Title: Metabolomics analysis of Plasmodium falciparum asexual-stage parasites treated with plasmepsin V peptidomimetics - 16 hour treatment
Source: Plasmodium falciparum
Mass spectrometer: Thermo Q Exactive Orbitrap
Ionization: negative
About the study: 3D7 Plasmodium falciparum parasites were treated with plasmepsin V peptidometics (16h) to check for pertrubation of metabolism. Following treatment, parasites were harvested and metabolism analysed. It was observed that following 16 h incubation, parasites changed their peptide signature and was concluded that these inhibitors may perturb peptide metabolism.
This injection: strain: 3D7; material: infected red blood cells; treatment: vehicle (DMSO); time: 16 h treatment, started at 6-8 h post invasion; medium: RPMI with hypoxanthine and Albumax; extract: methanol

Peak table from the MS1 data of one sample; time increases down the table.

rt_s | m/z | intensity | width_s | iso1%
467 | 122.952 | 7.7e4 | 7 | -
467 | 719.094 | 6.9e4 | 20 | -
468 | 950.691 | 1.8e5 | 12 | -
468 | 694.807 | 1.1e5 | 6 | -
468 | 875.687 | 8.4e4 | 9 | -
468 | 557.843 | 8.4e4 | 9 | -
469 | 895.370 | 1.1e5 | 6 | -
469 | 212.075 | 1.0e5 | 8 | -
469 | 705.800 | 7.9e4 | 9 | -
469 | 348.388 | 3.6e5 | 99 | -
469 | 526.832 | 2.4e5 | 122 | -
469 | 150.056 | 1.4e5 | 9 | -
469 | 495.841 | 9.8e4 | 9 | -
469 | 230.041 | 9.5e4 | 6 | -
469 | 227.202 | 7.7e4 | 7 | -
470 | 760.754 | 1.5e5 | 25 | -
470 | 643.798 | 1.2e5 | 11 | -
470 | 188.916 | 1.0e5 | 15 | -
470 | 214.018 | 7.6e4 | 13 | -
470 | 190.049 | 6.8e4 | 7 | -
471 | 802.742 | 2.9e5 | 109 | -
471 | 707.772 | 1.5e5 | 7 | -
471 | 790.074 | 8.7e4 | 5 | -
472 | 186.972 | 1.4e5 | 70 | -
472 | 873.381 | 1.3e5 | 8 | -
472 | 1049.986 | 1.1e5 | 17 | -
472 | 1085.310 | 7.9e4 | 8 | -
472 | 769.773 | 7.6e4 | 13 | -
472 | 548.827 | 6.4e4 | 9 | -
473 | 250.940 | 3.5e5 | 113 | -
473 | 314.900 | 3.4e5 | 111 | -
473 | 188.925 | 1.9e5 | 83 | -
473 | 379.889 | 1.2e5 | 4 | -
473 | 719.765 | 1.1e5 | 5 | -
473 | 122.977 | 1.1e5 | 13 | -
473 | 508.836 | 9.4e4 | 9 | -
473 | 469.140 | 7.0e4 | 9 | -
474 | 791.743 | 3.3e5 | 117 | -
474 | 515.851 | 9.5e4 | 9 | -
475 | 453.850 | 2.4e5 | 100 | -
475 | 749.763 | 1.6e5 | 4 | -
475 | 833.744 | 8.9e4 | 7 | -
475 | 822.756 | 8.8e4 | 6 | -
475 | 91.639 | 8.2e4 | 40 | -
475 | 951.193 | 7.2e4 | 6 | -
476 | 308.125 | 1.5e5 | 19 | -
476 | 666.281 | 1.2e5 | 16 | -
476 | 739.261 | 1.2e5 | 8 | -
476 | 979.344 | 1.1e5 | 9 | -
476 | 122.950 | 1.1e5 | 7 | -
476 | 100.972 | 9.6e4 | 7 | -
476 | 122.983 | 8.5e4 | 12 | -
477 | 402.872 | 2.2e5 | 100 | -
477 | 663.808 | 1.2e5 | 10 | -
478 | 860.050 | 1.6e5 | 8 | -
478 | 736.799 | 9.3e4 | 10 | -
479 | 336.899 | 3.0e5 | 98 | -
479 | 303.909 | 1.2e5 | 27 | -
479 | 168.962 | 1.1e5 | 10 | -
479 | 198.041 | 8.0e4 | 12 | -
480 | 652.818 | 9.0e4 | 25 | -
480 | 727.781 | 7.6e4 | 15 | -
480 | 1037.156 | 6.9e4 | 9 | -
481 | 100.979 | 1.1e5 | 20 | -
481 | 255.088 | 7.5e4 | 8 | -
482 | 844.727 | 3.3e5 | 116 | -
482 | 122.977 | 1.4e5 | 16 | -
482 | 100.993 | 8.7e4 | 6 | -
482 | 825.228 | 7.6e4 | 9 | -
482 | 192.053 | 7.2e4 | 6 | -
483 | 568.833 | 2.1e5 | 48 | -
483 | 674.798 | 1.2e5 | 7 | -
483 | 294.938 | 8.9e4 | 12 | -
483 | 256.236 | 8.3e4 | 12 | -
484 | 313.918 | 1.9e5 | 103 | -
484 | 295.405 | 1.6e5 | 39 | -
484 | 719.264 | 1.2e5 | 9 | -
484 | 666.781 | 7.2e4 | 9 | -
485 | 314.918 | 1.2e5 | 94 | -
485 | 895.369 | 1.1e5 | 11 | -
485 | 716.789 | 1.1e5 | 21 | -
485 | 339.200 | 7.6e4 | 19 | -
486 | 983.673 | 2.1e5 | 27 | -
486 | 431.868 | 1.9e5 | 81 | -
486 | 115.040 | 1.4e5 | 13 | -
486 | 886.727 | 1.1e5 | 21 | -
486 | 614.802 | 9.2e4 | 16 | -
486 | 762.486 | 8.0e4 | 11 | -
486 | 171.139 | 7.7e4 | 9 | -
487 | 1003.673 | 1.3e5 | 8 | -
487 | 217.119 | 1.2e5 | 24 | -
487 | 838.061 | 1.1e5 | 11 | -
487 | 124.972 | 1.8e5 | 85 | -
487 | 866.717 | 1.2e5 | 8 | -
487 | 683.773 | 7.2e4 | 7 | -
487 | 655.289 | 6.4e4 | 9 | -
488 | 389.877 | 3.4e5 | 109 | -
488 | 524.869 | 1.1e5 | 5 | -
488 | 898.213 | 7.8e4 | 16 | -
489 | 696.777 | 1.9e5 | 69 | -
